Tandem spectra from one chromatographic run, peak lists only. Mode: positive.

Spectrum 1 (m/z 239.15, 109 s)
71.8994 [13]  138.9355 [10]  149.9388 [5]  151.9426 [4]  152.8697 [6]  167.2161 [4]  168.0157 [4]  177.0653 [5]  179.0451 [9]  180.0324 [5]  181.9573 [100]  192.9418 [11]  193.9018 [9]  195.0217 [41]  206.9697 [11]  210.9889 [7]  220.9749 [65]  222.0997 [17]

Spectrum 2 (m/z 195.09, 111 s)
90.9091 [18]  91.8654 [16]  101.9935 [7]  123.9481 [7]  125.0352 [8]  133.0691 [6]  136.0027 [9]  137.9264 [73]  138.9476 [6]  148.9245 [22]  149.8615 [17]  150.9945 [9]  151.9707 [8]  152.9164 [15]  153.9441 [6]  166.9564 [10]  176.9525 [100]  177.9339 [32]

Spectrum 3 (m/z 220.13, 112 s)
71.9886 [12]  86.0043 [4]  124.0419 [4]  132.9894 [15]  147.9615 [4]  148.9576 [5]  159.9205 [13]  160.9467 [6]  162.0444 [14]  163.9597 [7]  174.0632 [12]  174.9154 [5]  175.9605 [15]  177.9592 [4]  191.9616 [12]  201.9226 [100]  202.9049 [15]  204.9683 [5]

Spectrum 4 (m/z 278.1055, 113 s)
166.0027 [7]  172.0615 [7]  187.9323 [13]  190.9065 [6]  204.0306 [10]  205.8667 [7]  211.8719 [19]  218.1203 [13]  220.0092 [26]  222.0003 [7]  234.0136 [9]  234.9917 [8]  236.0018 [17]  244.0128 [8]  247.9480 [49]  252.0083 [6]  262.0291 [100]  262.9437 [30]

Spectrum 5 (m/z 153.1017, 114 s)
83.9006 [96]  95.0325 [5]  96.0413 [5]  107.0700 [7]  108.0715 [8]  110.1404 [12]  110.9869 [6]  112.0694 [5]  120.8950 [8]  124.9592 [76]  134.9346 [100]  136.1539 [36]  138.0543 [5]

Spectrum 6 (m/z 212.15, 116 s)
80.9958 [3]  125.9046 [5]  127.1084 [6]  135.9695 [3]  139.9692 [3]  141.0278 [3]  151.9074 [7]  152.9453 [3]  156.0442 [4]  165.8927 [8]  167.0695 [6]  168.1118 [4]  169.9703 [44]  176.0529 [7]  180.0662 [10]  183.9813 [13]  193.9403 [100]  194.9483 [27]

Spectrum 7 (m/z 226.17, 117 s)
95.8847 [8]  141.8692 [14]  152.0758 [9]  155.9140 [17]  161.9594 [4]  164.0288 [10]  164.9417 [14]  166.0377 [12]  169.9370 [73]  179.8289 [44]  180.9867 [5]  183.9892 [54]  189.9215 [11]  193.9086 [8]  194.8825 [5]  197.9043 [6]  207.9322 [100]  208.9895 [19]

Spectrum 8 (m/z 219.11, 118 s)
86.9333 [6]  94.9897 [8]  130.0103 [15]  132.9576 [74]  134.0649 [9]  137.0278 [13]  154.9796 [11]  159.8783 [39]  161.0157 [8]  172.8595 [100]  174.0099 [10]  175.0048 [19]  176.0601 [15]  177.0311 [7]  191.0630 [18]  200.9511 [95]  201.9758 [36]  203.0221 [18]

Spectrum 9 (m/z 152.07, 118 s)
80.9301 [3]  91.0430 [13]  106.0082 [4]  109.9911 [10]  111.0764 [5]  123.9444 [35]  134.8973 [100]

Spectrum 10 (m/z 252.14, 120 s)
90.9457 [15]  135.9968 [8]  141.9878 [8]  152.0084 [5]  159.9796 [7]  163.0932 [10]  166.0314 [5]  191.9870 [12]  192.9425 [10]  205.9677 [14]  206.9980 [9]  208.0111 [13]  209.0647 [8]  216.0168 [9]  220.0111 [22]  224.0380 [30]  233.9872 [100]  234.9913 [35]

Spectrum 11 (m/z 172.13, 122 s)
71.9681 [5]  83.9068 [15]  84.9977 [3]  85.9274 [11]  88.9685 [8]  89.9004 [8]  111.1052 [4]  112.0173 [12]  113.9080 [14]  126.0343 [31]  126.9419 [4]  128.0198 [21]  130.0175 [6]  137.1527 [3]  139.9189 [10]  153.9037 [100]  154.9252 [44]  156.9179 [10]

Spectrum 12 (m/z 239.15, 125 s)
71.9147 [11]  136.0636 [5]  150.0012 [5]  165.0283 [5]  166.0297 [6]  171.0057 [6]  174.9768 [5]  179.0287 [13]  181.9467 [89]  192.9259 [18]  194.0398 [8]  194.9565 [48]  195.9822 [5]  203.0656 [10]  207.0211 [14]  210.9841 [7]  220.9494 [100]  221.9647 [30]

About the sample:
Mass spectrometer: LTQ Orbitrap XL
Study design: Non-target screening of polar organic contaminants in Swiss wastewater effluent using high resolution MS/MS.
Preparation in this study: LC-HRMS/MS on LTQ Orbitrap XL, positive electrospray ionization mode.
Sample: method: positive mode, LTQ Orbitrap XL; material: wastewater effluent
Project: Characterising Swiss Wastewater with HR-MS/MS 2014
Keywords: Wastewater effluent
MassIVE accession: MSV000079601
